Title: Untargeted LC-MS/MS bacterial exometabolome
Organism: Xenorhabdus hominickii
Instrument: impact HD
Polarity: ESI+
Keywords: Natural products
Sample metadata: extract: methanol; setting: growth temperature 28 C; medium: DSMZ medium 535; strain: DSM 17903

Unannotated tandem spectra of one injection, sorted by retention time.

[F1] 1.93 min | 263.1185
> {70.0131, 69}
> {98.0151, 19}
> {103.0103, 118}
> {107.0060, 135}
> {116.0293, 219}
> {120.0403, 1000}
> {121.0436, 66}
> {136.0384, 110}
> {154.0389, 60}
> {155.0469, 38}

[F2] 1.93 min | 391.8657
> {70.0131, 56}
> {84.0325, 84}
> {86.0487, 42}
> {129.0635, 89}
> {147.0416, 42}
> {169.1016, 47}
> {197.1006, 1000}
> {198.1034, 101}
> {217.0939, 73}
> {244.1069, 116}

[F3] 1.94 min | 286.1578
> {70.0128, 209}
> {84.0326, 28}
> {86.0485, 775}
> {87.0518, 59}
> {110.0283, 84}
> {116.0294, 1000}
> {117.0329, 57}
> {143.0818, 976}
> {144.0841, 65}
> {155.0580, 25}

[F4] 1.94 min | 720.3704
> {110.0286, 115}
> {217.0935, 239}
> {235.0956, 126}
> {253.1078, 301}
> {450.2268, 140}
> {468.2394, 114}
> {577.3081, 292}
> {605.3041, 489}
> {606.3076, 176}
> {720.3707, 1000}

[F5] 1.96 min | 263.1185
> {70.0130, 83}
> {93.0237, 23}
> {103.0102, 123}
> {107.0060, 107}
> {116.0293, 230}
> {120.0403, 1000}
> {121.0434, 82}
> {136.0382, 82}
> {154.0396, 48}
> {155.0467, 34}

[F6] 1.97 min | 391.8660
> {70.0128, 159}
> {84.0321, 332}
> {86.0486, 147}
> {120.0396, 79}
> {129.0635, 280}
> {147.0412, 99}
> {197.1005, 1000}
> {198.1024, 117}
> {217.0937, 225}
> {244.1067, 320}

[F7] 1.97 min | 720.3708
> {110.0285, 127}
> {217.0926, 204}
> {235.0953, 141}
> {253.1082, 292}
> {450.2288, 160}
> {577.3075, 303}
> {605.3031, 499}
> {606.3060, 210}
> {623.3152, 136}
> {720.3708, 1000}

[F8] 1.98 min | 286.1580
> {70.0131, 234}
> {84.0320, 34}
> {86.0485, 833}
> {87.0532, 46}
> {110.0284, 89}
> {116.0293, 1000}
> {117.0318, 62}
> {129.0634, 58}
> {143.0817, 945}
> {144.0851, 71}

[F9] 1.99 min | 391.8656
> {70.0130, 479}
> {84.0325, 1000}
> {86.0484, 450}
> {129.0636, 951}
> {130.0116, 230}
> {147.0403, 324}
> {197.1001, 750}
> {217.0935, 676}
> {226.0948, 226}
> {244.1068, 894}

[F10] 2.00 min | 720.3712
> {110.0286, 135}
> {217.0929, 147}
> {235.0954, 145}
> {253.1075, 288}
> {450.2275, 158}
> {468.2404, 124}
> {577.3071, 314}
> {605.3033, 508}
> {606.3077, 147}
> {720.3709, 1000}

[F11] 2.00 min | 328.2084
> {70.0129, 139}
> {72.0290, 114}
> {86.0485, 1000}
> {116.0293, 835}
> {117.0328, 67}
> {183.1189, 53}
> {185.1354, 583}
> {186.1388, 68}
> {213.1347, 76}
> {215.1138, 107}

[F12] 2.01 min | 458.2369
> {84.0322, 231}
> {86.0487, 302}
> {116.0292, 528}
> {129.0631, 437}
> {203.0757, 1000}
> {240.1117, 178}
> {261.1025, 466}
> {341.2409, 186}
> {360.6758, 959}
> {361.1769, 339}

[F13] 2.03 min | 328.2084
> {70.0132, 130}
> {72.0289, 144}
> {86.0485, 1000}
> {87.0519, 59}
> {116.0292, 831}
> {185.1352, 647}
> {186.1387, 56}
> {213.1334, 62}
> {215.1138, 84}
> {229.1302, 51}

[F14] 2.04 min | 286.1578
> {70.0129, 193}
> {84.0316, 42}
> {86.0484, 802}
> {87.0527, 38}
> {110.0287, 150}
> {116.0294, 1000}
> {117.0326, 44}
> {129.0639, 51}
> {143.0816, 939}
> {144.0850, 74}

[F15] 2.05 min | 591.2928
> {110.0287, 230}
> {185.0625, 219}
> {223.1306, 412}
> {235.0691, 226}
> {251.1288, 240}
> {332.1309, 1000}
> {333.1343, 177}
> {424.7088, 271}
> {425.2113, 127}
> {591.2937, 682}

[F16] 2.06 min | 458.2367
> {70.0131, 134}
> {84.0325, 165}
> {86.0485, 259}
> {116.0294, 173}
> {129.0634, 272}
> {203.0754, 1000}
> {240.1122, 155}
> {261.1024, 200}
> {360.6756, 198}
> {373.1602, 155}

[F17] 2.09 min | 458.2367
> {84.0324, 193}
> {86.0484, 305}
> {116.0293, 210}
> {129.0636, 433}
> {197.1003, 173}
> {203.0756, 1000}
> {229.1309, 364}
> {240.1114, 184}
> {261.1029, 469}
> {360.6760, 230}

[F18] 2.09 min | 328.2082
> {70.0132, 190}
> {72.0290, 220}
> {86.0485, 979}
> {116.0291, 1000}
> {117.0328, 52}
> {183.1193, 132}
> {185.1354, 719}
> {186.1392, 51}
> {213.1340, 66}
> {229.1313, 65}

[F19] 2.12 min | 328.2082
> {70.0130, 177}
> {72.0293, 214}
> {86.0483, 972}
> {116.0294, 1000}
> {117.0323, 60}
> {183.1196, 154}
> {185.1358, 716}
> {186.1378, 74}
> {213.1348, 68}
> {229.1292, 78}

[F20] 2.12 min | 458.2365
> {86.0485, 240}
> {116.0294, 334}
> {129.0632, 438}
> {197.1009, 381}
> {203.0753, 710}
> {229.1314, 489}
> {261.1025, 1000}
> {263.1181, 249}
> {360.6755, 482}
> {361.1774, 206}

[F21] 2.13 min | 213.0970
> {70.0128, 611}
> {72.8854, 138}
> {84.0333, 152}
> {86.0464, 135}
> {90.8996, 143}
> {110.0297, 190}
> {132.9198, 779}
> {142.9163, 260}
> {150.9337, 1000}
> {168.9474, 205}

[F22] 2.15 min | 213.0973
> {70.0133, 370}
> {84.0321, 102}
> {90.8999, 260}
> {110.0337, 95}
> {116.0297, 124}
> {132.9202, 827}
> {142.9177, 111}
> {148.9351, 155}
> {150.9346, 1000}
> {183.1210, 103}

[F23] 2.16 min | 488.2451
> {70.0132, 173}
> {116.0293, 276}
> {120.0403, 499}
> {147.0408, 211}
> {217.1079, 435}
> {244.1070, 1000}
> {245.1072, 356}
> {341.1688, 697}
> {342.1709, 166}
> {360.6755, 197}

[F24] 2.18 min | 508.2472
> {86.0486, 103}
> {110.0287, 1000}
> {209.0767, 108}
> {227.0899, 640}
> {228.0932, 75}
> {263.1194, 77}
> {391.1986, 337}
> {392.2018, 94}
> {419.1954, 211}
> {508.2475, 545}

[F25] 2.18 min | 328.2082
> {70.0131, 224}
> {72.0294, 258}
> {86.0486, 899}
> {87.0516, 48}
> {116.0294, 1000}
> {117.0322, 52}
> {183.1194, 207}
> {185.1355, 731}
> {186.1384, 58}
> {229.1311, 88}

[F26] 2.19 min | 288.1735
> {70.0131, 70}
> {72.0290, 64}
> {86.0485, 1000}
> {87.0513, 56}
> {110.0290, 53}
> {116.0293, 260}
> {118.0454, 191}
> {129.0636, 239}
> {143.0815, 296}
> {175.0768, 150}

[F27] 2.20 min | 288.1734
> {69.0173, 49}
> {70.0130, 54}
> {72.0291, 65}
> {86.0484, 1000}
> {87.0517, 53}
> {116.0295, 197}
> {118.0453, 196}
> {129.0634, 257}
> {143.0819, 238}
> {175.0764, 139}

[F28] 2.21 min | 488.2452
> {70.0130, 178}
> {116.0292, 427}
> {120.0402, 769}
> {147.0408, 241}
> {217.1081, 469}
> {244.1066, 1000}
> {245.1072, 381}
> {263.1185, 700}
> {341.1682, 821}
> {342.1707, 176}

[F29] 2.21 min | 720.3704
> {110.0285, 142}
> {235.0948, 149}
> {253.1077, 255}
> {450.2276, 121}
> {468.2384, 124}
> {577.3077, 311}
> {605.3046, 564}
> {606.3062, 184}
> {623.3157, 141}
> {720.3704, 1000}

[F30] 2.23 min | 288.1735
> {70.0128, 68}
> {72.0294, 66}
> {86.0484, 1000}
> {87.0516, 44}
> {110.0284, 84}
> {116.0292, 301}
> {118.0451, 154}
> {129.0636, 311}
> {143.0817, 275}
> {175.0770, 114}

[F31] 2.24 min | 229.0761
> {70.0128, 82}
> {83.9963, 74}
> {84.0321, 56}
> {125.0312, 1000}
> {126.0343, 55}
> {129.0634, 36}
> {153.0316, 42}
> {153.0677, 289}
> {181.0670, 575}
> {182.0701, 50}

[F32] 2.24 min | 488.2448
> {70.0129, 160}
> {116.0293, 418}
> {120.0404, 773}
> {147.0411, 245}
> {217.1080, 475}
> {244.1069, 1000}
> {245.1074, 364}
> {263.1185, 708}
> {341.1685, 793}
> {342.1711, 175}

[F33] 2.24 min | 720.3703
> {110.0283, 151}
> {235.0947, 157}
> {253.1072, 299}
> {263.1183, 238}
> {468.2380, 152}
> {577.3084, 339}
> {605.3036, 547}
> {606.3073, 201}
> {623.3168, 156}
> {720.3711, 1000}

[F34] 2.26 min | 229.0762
> {70.0131, 136}
> {83.9959, 78}
> {84.0325, 143}
> {116.0294, 35}
> {125.0315, 1000}
> {126.0349, 66}
> {129.0637, 92}
> {153.0678, 241}
> {181.0670, 484}
> {182.0702, 50}

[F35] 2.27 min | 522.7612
> {86.0484, 295}
> {116.0293, 255}
> {148.0252, 278}
> {157.0635, 188}
> {185.0625, 269}
> {235.0693, 381}
> {242.1276, 254}
> {263.1190, 784}
> {332.1311, 1000}
> {472.2350, 300}

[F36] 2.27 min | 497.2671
> {70.0132, 97}
> {127.0473, 321}
> {133.0228, 72}
> {155.0475, 509}
> {156.0501, 41}
> {213.0613, 151}
> {230.0898, 1000}
> {231.0934, 123}
> {240.1486, 37}
> {250.1335, 36}

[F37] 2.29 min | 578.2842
> {185.0626, 264}
> {203.0754, 145}
> {229.1308, 1000}
> {259.0541, 157}
> {268.1101, 155}
> {312.1761, 216}
> {332.1136, 238}
> {350.1251, 199}
> {376.1788, 325}
> {514.2839, 207}

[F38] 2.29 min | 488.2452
> {70.0130, 178}
> {120.0403, 450}
> {147.0409, 218}
> {217.1083, 467}
> {218.1117, 78}
> {244.1069, 1000}
> {245.1073, 364}
> {341.1685, 809}
> {342.1712, 170}
> {488.2446, 88}

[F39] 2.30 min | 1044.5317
> {242.1272, 67}
> {332.1305, 48}
> {472.2336, 138}
> {499.2834, 47}
> {614.3131, 85}
> {685.3896, 56}
> {713.3861, 480}
> {714.3887, 173}
> {715.3896, 39}
> {1044.5312, 1000}

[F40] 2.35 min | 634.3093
> {110.0285, 107}
> {129.0634, 101}
> {209.0694, 67}
> {247.0890, 1000}
> {248.0922, 133}
> {341.1684, 198}
> {437.2070, 112}
> {508.2472, 90}
> {511.2534, 77}
> {634.3107, 345}

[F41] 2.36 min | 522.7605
> {70.0130, 37}
> {86.0484, 40}
> {116.0292, 339}
> {120.0403, 210}
> {213.0975, 102}
> {217.0931, 247}
> {263.1186, 1000}
> {264.1222, 101}
> {332.1313, 57}
> {341.2050, 34}

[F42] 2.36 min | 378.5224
> {70.0128, 182}
> {110.0287, 237}
> {116.0288, 148}
> {129.0636, 202}
> {136.0384, 602}
> {215.1132, 1000}
> {216.1151, 145}
> {233.1056, 160}
> {272.1517, 114}
> {301.1014, 134}

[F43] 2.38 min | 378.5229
> {70.0131, 305}
> {86.0487, 133}
> {110.0292, 328}
> {116.0288, 187}
> {129.0632, 270}
> {136.0381, 696}
> {215.1134, 1000}
> {216.1158, 142}
> {233.1064, 130}
> {301.1019, 140}

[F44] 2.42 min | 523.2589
> {70.0129, 39}
> {116.0294, 338}
> {120.0402, 205}
> {213.0974, 141}
> {217.0930, 234}
> {263.1187, 1000}
> {264.1221, 112}
> {266.1053, 37}
> {314.1555, 120}
> {363.1649, 45}

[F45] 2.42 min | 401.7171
> {70.0130, 327}
> {84.0326, 367}
> {110.0289, 236}
> {129.0634, 479}
> {130.0113, 257}
> {136.0383, 378}
> {147.0410, 513}
> {233.1054, 258}
> {244.1070, 1000}
> {299.1911, 487}

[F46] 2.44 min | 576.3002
> {217.0931, 1000}
> {218.0962, 95}
> {235.0954, 140}
> {266.1046, 212}
> {314.1554, 987}
> {315.1544, 190}
> {363.1656, 271}
> {419.7117, 154}
> {573.3130, 135}
> {576.3000, 164}

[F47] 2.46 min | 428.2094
> {70.0130, 461}
> {110.0287, 502}
> {217.0929, 697}
> {266.1047, 386}
> {269.0867, 905}
> {302.1288, 448}
> {363.1653, 473}
> {380.1609, 1000}
> {380.6624, 458}
> {397.1554, 702}

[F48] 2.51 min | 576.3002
> {217.0932, 424}
> {235.0955, 121}
> {266.1046, 214}
> {314.1552, 952}
> {315.1551, 185}
> {363.1657, 251}
> {419.7118, 147}
> {573.3128, 1000}
> {574.3151, 468}
> {576.3013, 170}

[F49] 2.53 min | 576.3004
> {217.0933, 350}
> {235.0952, 107}
> {266.1045, 164}
> {314.1553, 782}
> {315.1549, 137}
> {363.1655, 206}
> {419.7120, 124}
> {573.3125, 1000}
> {574.3155, 455}
> {576.3005, 128}

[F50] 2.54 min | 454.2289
> {110.0288, 289}
> {155.0586, 163}
> {183.0830, 169}
> {226.0943, 181}
> {229.0944, 250}
> {266.1045, 400}
> {323.1310, 381}
> {408.2261, 343}
> {436.2227, 1000}
> {437.2253, 250}

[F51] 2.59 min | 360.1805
> {70.0130, 367}
> {104.0091, 177}
> {116.0295, 223}
> {120.0403, 408}
> {183.1197, 61}
> {213.0977, 343}
> {217.1083, 265}
> {229.1309, 1000}
> {230.1342, 106}
> {263.1193, 60}

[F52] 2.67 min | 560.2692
> {70.0131, 80}
> {120.0403, 132}
> {141.0657, 257}
> {169.0654, 381}
> {217.1070, 80}
> {245.0914, 1000}
> {246.0947, 129}
> {316.1504, 85}
> {392.1716, 99}
> {560.2693, 104}

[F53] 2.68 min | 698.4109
> {183.1194, 364}
> {211.1181, 514}
> {217.0932, 639}
> {268.1456, 250}
> {294.1640, 185}
> {312.1758, 1000}
> {313.1788, 191}
> {318.1505, 439}
> {482.2916, 260}
> {528.2996, 529}

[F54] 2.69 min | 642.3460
> {115.0450, 114}
> {198.0958, 214}
> {226.0941, 836}
> {227.0971, 105}
> {355.1482, 399}
> {357.1637, 140}
> {375.1757, 101}
> {455.2066, 159}
> {472.2341, 1000}
> {473.2367, 254}

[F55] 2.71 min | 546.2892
> {70.0128, 205}
> {116.0293, 324}
> {136.0382, 256}
> {183.1191, 189}
> {215.1134, 161}
> {233.1051, 1000}
> {261.1024, 540}
> {279.1153, 242}
> {286.1579, 221}
> {376.1747, 215}

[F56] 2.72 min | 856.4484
> {244.1067, 97}
> {284.1055, 469}
> {369.2014, 158}
> {397.1978, 473}
> {398.2016, 96}
> {496.2715, 243}
> {610.3187, 119}
> {643.3301, 1000}
> {644.3334, 350}
> {856.4477, 236}

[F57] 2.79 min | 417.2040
> {70.0127, 151}
> {110.0289, 90}
> {116.0293, 135}
> {120.0403, 185}
> {127.0473, 1000}
> {128.0505, 70}
> {155.0475, 956}
> {156.0506, 107}
> {211.1182, 69}
> {302.1336, 65}

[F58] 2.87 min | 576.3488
> {110.0288, 372}
> {116.0294, 233}
> {173.0975, 211}
> {183.1193, 599}
> {201.0961, 392}
> {211.1180, 738}
> {223.1308, 1000}
> {251.1286, 797}
> {326.1931, 391}
> {576.3492, 197}

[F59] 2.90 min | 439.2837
> {70.0130, 181}
> {86.0484, 116}
> {98.0149, 78}
> {126.0155, 82}
> {183.1197, 256}
> {211.1182, 171}
> {229.1308, 1000}
> {230.1339, 133}
> {326.1927, 693}
> {327.1958, 137}

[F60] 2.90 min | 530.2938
> {70.0130, 141}
> {116.0293, 168}
> {120.0404, 121}
> {169.0653, 112}
> {171.0813, 119}
> {217.1083, 1000}
> {218.1113, 154}
> {245.1063, 561}
> {263.1189, 261}
> {360.1797, 211}

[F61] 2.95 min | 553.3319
> {70.0130, 54}
> {155.0838, 45}
> {200.1120, 282}
> {228.1104, 76}
> {229.1308, 757}
> {230.1340, 100}
> {263.1187, 92}
> {326.1928, 1000}
> {327.1958, 197}
> {360.1797, 91}

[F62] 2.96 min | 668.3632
> {184.0785, 125}
> {201.0959, 122}
> {212.0770, 566}
> {229.1307, 1000}
> {230.1337, 132}
> {309.1310, 72}
> {326.1564, 73}
> {343.1839, 92}
> {440.2432, 469}
> {441.2456, 108}

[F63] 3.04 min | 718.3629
> {120.0405, 47}
> {203.0945, 89}
> {217.1081, 39}
> {231.0926, 112}
> {244.1071, 350}
> {245.1078, 94}
> {326.1931, 51}
> {341.1686, 1000}
> {342.1714, 192}
> {488.2457, 91}

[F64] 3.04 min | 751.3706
> {166.0540, 211}
> {197.1008, 222}
> {233.1049, 284}
> {261.1029, 490}
> {263.1187, 738}
> {326.1565, 526}
> {360.1799, 299}
> {489.2296, 1000}
> {490.2328, 279}
> {751.3712, 954}

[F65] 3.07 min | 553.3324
> {70.0130, 101}
> {195.0848, 72}
> {200.1120, 272}
> {228.1106, 71}
> {229.1310, 761}
> {230.1342, 94}
> {263.1189, 636}
> {326.1929, 1000}
> {327.1964, 187}
> {360.1799, 571}

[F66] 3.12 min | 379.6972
> {70.0132, 313}
> {143.0817, 258}
> {171.0812, 229}
> {199.0797, 334}
> {217.1084, 1000}
> {227.0793, 382}
> {229.0943, 235}
> {245.1062, 575}
> {268.1463, 313}
> {344.1696, 281}

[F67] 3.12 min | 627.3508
> {155.0475, 827}
> {183.1196, 461}
> {217.1083, 576}
> {229.1309, 1000}
> {337.2097, 680}
> {365.2066, 605}
> {383.2185, 829}
> {484.2868, 495}
> {512.2837, 462}
> {627.3511, 974}

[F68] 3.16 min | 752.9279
> {215.1136, 815}
> {229.1309, 313}
> {340.1478, 202}
> {344.1686, 1000}
> {437.1961, 273}
> {453.2393, 225}
> {588.3022, 532}
> {653.3634, 303}
> {689.4378, 667}
> {690.4412, 230}

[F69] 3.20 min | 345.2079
> {70.0130, 220}
> {110.0288, 961}
> {138.0291, 77}
> {178.1036, 295}
> {183.1195, 111}
> {223.1310, 1000}
> {224.1340, 139}
> {229.1312, 340}
> {251.1290, 813}
> {252.1318, 110}

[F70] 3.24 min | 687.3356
> {70.0130, 58}
> {212.0773, 157}
> {217.0566, 182}
> {229.1309, 1000}
> {230.1344, 129}
> {251.1290, 68}
> {288.1011, 94}
> {440.2436, 213}
> {534.2168, 145}
> {647.3057, 70}

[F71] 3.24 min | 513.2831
> {120.0404, 112}
> {171.1180, 296}
> {217.1082, 104}
> {245.0920, 1000}
> {246.0956, 125}
> {342.1682, 256}
> {427.2626, 124}
> {455.2589, 315}
> {456.2625, 97}
> {472.2867, 137}

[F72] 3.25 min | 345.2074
> {70.0129, 245}
> {110.0288, 931}
> {138.0291, 85}
> {178.1030, 253}
> {183.1196, 114}
> {223.1308, 1000}
> {224.1331, 132}
> {229.1311, 343}
> {251.1286, 781}
> {252.1318, 99}

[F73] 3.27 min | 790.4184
> {155.0473, 88}
> {229.1308, 476}
> {233.1048, 138}
> {261.1028, 194}
> {286.1581, 241}
> {383.2183, 970}
> {384.2214, 216}
> {408.1830, 99}
> {530.2943, 158}
> {790.4189, 1000}

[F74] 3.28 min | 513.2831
> {70.0129, 112}
> {120.0402, 119}
> {171.1178, 295}
> {217.1079, 112}
> {245.0919, 1000}
> {246.0954, 132}
> {342.1679, 255}
> {427.2621, 125}
> {455.2586, 308}
> {472.2858, 147}

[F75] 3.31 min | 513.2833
> {70.0131, 172}
> {110.0289, 147}
> {116.0294, 321}
> {120.0402, 151}
> {171.1179, 359}
> {217.1077, 135}
> {245.0921, 1000}
> {342.1682, 301}
> {455.2581, 347}
> {472.2861, 136}

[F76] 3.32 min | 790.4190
> {155.0475, 101}
> {229.1308, 562}
> {233.1047, 160}
> {261.1030, 214}
> {286.1580, 244}
> {383.2184, 1000}
> {384.2215, 236}
> {408.1831, 102}
> {530.2939, 155}
> {790.4195, 959}

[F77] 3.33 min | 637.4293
> {116.0295, 190}
> {169.1019, 849}
> {185.1357, 379}
> {197.1009, 1000}
> {211.1184, 251}
> {213.1342, 653}
> {229.1309, 435}
> {310.1970, 367}
> {312.1765, 508}
> {425.2685, 175}

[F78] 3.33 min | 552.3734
> {70.0131, 77}
> {86.0486, 55}
> {183.1196, 346}
> {211.1184, 502}
> {212.1217, 64}
> {229.1310, 1000}
> {230.1343, 131}
> {324.2136, 121}
> {342.2260, 57}
> {552.3741, 141}

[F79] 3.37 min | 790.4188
> {155.0475, 95}
> {229.1308, 649}
> {233.1054, 148}
> {245.1057, 110}
> {261.1024, 198}
> {286.1582, 259}
> {383.2184, 1000}
> {384.2215, 214}
> {530.2943, 136}
> {790.4189, 713}

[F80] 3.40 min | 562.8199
> {171.1181, 928}
> {199.0807, 516}
> {199.1170, 570}
> {227.0786, 764}
> {245.0938, 657}
> {342.1683, 581}
> {344.1689, 1000}
> {455.2592, 819}
> {472.2864, 385}
> {555.3278, 276}

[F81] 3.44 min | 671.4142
> {217.1082, 68}
> {245.1062, 95}
> {279.1518, 73}
> {342.1677, 44}
> {360.1795, 62}
> {376.2120, 202}
> {377.2152, 47}
> {473.2702, 1000}
> {474.2733, 291}
> {475.2756, 43}

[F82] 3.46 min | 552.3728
> {70.0128, 101}
> {169.1019, 108}
> {183.1191, 370}
> {197.1002, 111}
> {211.1180, 498}
> {211.1544, 106}
> {229.1310, 1000}
> {230.1340, 129}
> {239.1524, 97}
> {552.3724, 114}

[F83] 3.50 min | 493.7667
> {116.0294, 1000}
> {136.0383, 776}
> {155.0476, 423}
> {183.1195, 323}
> {217.1081, 447}
> {235.1208, 523}
> {245.1064, 452}
> {337.2102, 688}
> {365.2065, 457}
> {399.1932, 505}

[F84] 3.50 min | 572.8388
> {70.0130, 94}
> {110.0287, 88}
> {201.0959, 62}
> {229.0950, 58}
> {229.1310, 1000}
> {230.1342, 130}
> {251.1287, 61}
> {343.1478, 101}
> {365.1814, 47}
> {565.3077, 109}

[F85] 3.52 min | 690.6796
> {120.0401, 235}
> {229.1307, 693}
> {251.1290, 345}
> {269.0868, 181}
> {323.1563, 206}
> {331.1475, 351}
> {428.2059, 1000}
> {429.2080, 234}
> {439.2846, 254}
> {673.3445, 184}

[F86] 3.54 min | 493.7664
> {116.0294, 1000}
> {136.0384, 682}
> {155.0474, 389}
> {183.1195, 343}
> {217.1076, 383}
> {235.1206, 451}
> {245.1053, 398}
> {337.2096, 572}
> {365.2064, 397}
> {399.1928, 400}

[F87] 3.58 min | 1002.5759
> {229.1308, 274}
> {286.1585, 80}
> {383.2185, 1000}
> {384.2220, 231}
> {620.3451, 94}
> {627.3521, 537}
> {628.3544, 195}
> {790.4201, 173}
> {791.4222, 80}
> {1002.5762, 395}

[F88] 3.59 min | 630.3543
> {70.0130, 60}
> {110.0290, 50}
> {183.1191, 30}
> {187.0786, 257}
> {215.0771, 84}
> {229.1310, 1000}
> {230.1344, 132}
> {251.1289, 44}
> {458.1829, 37}
> {461.2809, 31}

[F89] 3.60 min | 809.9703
> {197.1005, 22}
> {200.1116, 39}
> {228.1097, 26}
> {263.1190, 207}
> {264.1219, 30}
> {360.1797, 1000}
> {361.1828, 224}
> {362.1863, 32}
> {459.2535, 36}
> {638.3535, 44}

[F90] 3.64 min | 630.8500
> {70.0131, 93}
> {173.0971, 88}
> {187.0786, 258}
> {215.0775, 87}
> {229.1310, 1000}
> {230.1338, 130}
> {245.0916, 303}
> {340.1479, 90}
> {453.2385, 93}
> {583.3230, 89}

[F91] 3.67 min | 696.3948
> {70.0131, 93}
> {200.1121, 431}
> {228.1102, 135}
> {245.0912, 1000}
> {246.0951, 108}
> {342.1674, 169}
> {455.2574, 161}
> {583.3229, 358}
> {584.3254, 110}
> {638.3529, 129}

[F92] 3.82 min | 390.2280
> {110.0285, 51}
> {120.0403, 176}
> {130.0268, 64}
> {132.0424, 483}
> {188.1143, 1000}
> {189.1175, 113}
> {231.1268, 134}
> {245.1426, 149}
> {273.1403, 54}
> {277.1365, 359}

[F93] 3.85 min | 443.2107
> {70.0127, 188}
> {110.0291, 781}
> {116.0292, 1000}
> {129.0631, 173}
> {266.1405, 302}
> {274.1337, 293}
> {298.1372, 197}
> {371.6783, 301}
> {377.1832, 206}
> {395.1947, 258}

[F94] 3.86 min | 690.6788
> {120.0408, 286}
> {226.0949, 171}
> {229.1303, 299}
> {269.0866, 195}
> {323.1575, 253}
> {331.1476, 395}
> {428.2059, 1000}
> {429.2076, 270}
> {485.2368, 181}
> {682.3549, 222}

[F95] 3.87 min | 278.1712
> {91.0077, 476}
> {105.0264, 652}
> {117.0289, 730}
> {155.0517, 425}
> {179.0553, 398}
> {191.0568, 1000}
> {205.0741, 542}
> {218.0829, 663}
> {233.1093, 772}
> {278.1714, 355}

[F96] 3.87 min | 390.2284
> {120.0401, 200}
> {132.0425, 501}
> {133.0464, 53}
> {188.1144, 1000}
> {189.1178, 155}
> {231.1258, 147}
> {245.1429, 158}
> {273.1404, 55}
> {277.1358, 397}
> {278.1399, 76}

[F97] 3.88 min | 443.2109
> {70.0126, 197}
> {110.0286, 948}
> {116.0292, 1000}
> {217.1066, 185}
> {266.1416, 296}
> {274.1344, 469}
> {298.1402, 244}
> {371.6778, 251}
> {377.1830, 300}
> {395.1942, 390}

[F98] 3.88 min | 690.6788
> {120.0398, 240}
> {195.0838, 165}
> {226.0945, 201}
> {229.1307, 295}
> {269.0872, 172}
> {323.1563, 272}
> {331.1465, 408}
> {428.2066, 1000}
> {429.2082, 293}
> {673.3462, 185}

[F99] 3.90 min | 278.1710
> {91.0076, 608}
> {105.0262, 594}
> {117.0290, 707}
> {155.0520, 556}
> {179.0548, 370}
> {191.0570, 1000}
> {205.0744, 641}
> {218.0836, 587}
> {233.1093, 805}
> {278.1723, 410}

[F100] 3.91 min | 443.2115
> {70.0131, 225}
> {110.0287, 898}
> {116.0295, 1000}
> {217.1074, 238}
> {266.1399, 300}
> {274.1341, 267}
> {298.1387, 219}
> {371.6768, 286}
> {377.1813, 255}
> {395.1942, 294}

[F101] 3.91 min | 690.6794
> {120.0404, 273}
> {229.1309, 286}
> {269.0876, 188}
> {323.1562, 250}
> {331.1455, 346}
> {397.1554, 177}
> {428.2050, 1000}
> {429.2090, 204}
> {485.2348, 165}
> {682.3537, 193}

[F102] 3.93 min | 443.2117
> {70.0129, 217}
> {110.0288, 832}
> {116.0290, 1000}
> {217.1070, 226}
> {266.1414, 330}
> {274.1331, 311}
> {312.1370, 216}
> {371.6772, 269}
> {377.1816, 260}
> {395.1949, 268}

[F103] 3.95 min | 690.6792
> {120.0405, 248}
> {195.0853, 145}
> {226.0939, 148}
> {229.1310, 166}
> {269.0880, 152}
> {323.1560, 164}
> {331.1467, 402}
> {428.2057, 1000}
> {429.2094, 249}
> {673.3459, 155}

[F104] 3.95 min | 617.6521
> {120.0398, 256}
> {213.0976, 192}
> {244.1066, 689}
> {266.1041, 149}
> {278.1297, 134}
> {341.1682, 1000}
> {342.1712, 190}
> {363.1657, 140}
> {419.7108, 144}
> {540.0010, 228}

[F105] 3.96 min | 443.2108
> {70.0131, 218}
> {110.0288, 701}
> {116.0295, 1000}
> {129.0633, 193}
> {266.1419, 257}
> {274.1346, 297}
> {298.1376, 180}
> {312.1359, 170}
> {377.1829, 202}
> {395.1938, 251}

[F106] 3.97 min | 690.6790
> {120.0401, 205}
> {226.0941, 164}
> {229.1312, 230}
> {269.0864, 156}
> {323.1566, 219}
> {331.1479, 390}
> {380.1605, 178}
> {397.1543, 161}
> {428.2062, 1000}
> {429.2083, 251}

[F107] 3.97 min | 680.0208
> {120.0409, 433}
> {205.0919, 639}
> {266.1051, 378}
> {323.1566, 544}
> {363.1651, 323}
> {419.7107, 483}
> {527.2776, 1000}
> {528.2811, 397}
> {567.2955, 322}
> {616.8315, 363}

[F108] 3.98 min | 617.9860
> {120.0402, 274}
> {213.0971, 210}
> {244.1068, 769}
> {266.1040, 180}
> {278.1315, 164}
> {341.1688, 1000}
> {342.1709, 165}
> {363.1655, 176}
> {419.7120, 180}
> {540.0034, 312}

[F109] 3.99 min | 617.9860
> {120.0401, 235}
> {213.0978, 190}
> {244.1070, 701}
> {266.1037, 163}
> {278.1314, 172}
> {341.1689, 1000}
> {342.1710, 182}
> {363.1674, 154}
> {419.7104, 177}
> {540.0024, 399}

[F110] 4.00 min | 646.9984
> {120.0404, 376}
> {226.0939, 216}
> {266.1041, 237}
> {323.1575, 231}
> {331.1469, 528}
> {363.1661, 216}
> {419.7108, 289}
> {428.2057, 1000}
> {429.2073, 270}
> {616.8325, 254}

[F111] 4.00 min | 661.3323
> {120.0403, 171}
> {244.1067, 678}
> {245.1065, 117}
> {269.0875, 138}
> {296.1432, 103}
> {341.1680, 1000}
> {342.1713, 233}
> {395.2190, 103}
> {397.1545, 109}
> {485.2366, 117}

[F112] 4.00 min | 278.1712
> {91.0077, 485}
> {105.0267, 615}
> {117.0290, 564}
> {155.0513, 379}
> {179.0545, 440}
> {191.0565, 964}
> {205.0742, 552}
> {218.0837, 666}
> {233.1096, 1000}
> {278.1718, 465}

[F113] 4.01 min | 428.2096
> {70.0129, 610}
> {110.0286, 999}
> {217.0932, 933}
> {266.1031, 509}
> {269.0866, 1000}
> {302.1308, 445}
> {363.1660, 444}
> {380.1615, 913}
> {380.6613, 451}
> {397.1563, 690}

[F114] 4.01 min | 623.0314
> {393.9604, 167}
> {413.9664, 129}
> {415.9638, 111}
> {455.9775, 127}
> {475.9871, 177}
> {477.9831, 281}
> {540.0030, 715}
> {541.0060, 101}
> {558.0138, 271}
> {623.0313, 1000}

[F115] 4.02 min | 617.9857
> {120.0404, 210}
> {213.0978, 218}
> {244.1064, 704}
> {266.1048, 135}
> {278.1318, 141}
> {341.1679, 1000}
> {342.1715, 196}
> {419.7130, 158}
> {477.9813, 146}
> {540.0028, 358}

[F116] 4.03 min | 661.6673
> {120.0404, 234}
> {147.0410, 116}
> {244.1072, 594}
> {245.1080, 141}
> {269.0869, 140}
> {278.1302, 118}
> {341.1680, 1000}
> {342.1693, 232}
> {397.1540, 105}
> {485.2351, 113}

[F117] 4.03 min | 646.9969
> {120.0399, 308}
> {226.0949, 240}
> {266.1043, 249}
> {323.1573, 283}
> {331.1467, 436}
> {363.1686, 220}
> {419.7115, 241}
> {428.2056, 1000}
> {429.2075, 229}
> {616.8317, 220}

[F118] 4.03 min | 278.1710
> {91.0076, 530}
> {105.0263, 587}
> {117.0290, 550}
> {155.0528, 342}
> {179.0544, 369}
> {191.0568, 1000}
> {205.0738, 580}
> {218.0837, 634}
> {233.1085, 823}
> {278.1700, 440}
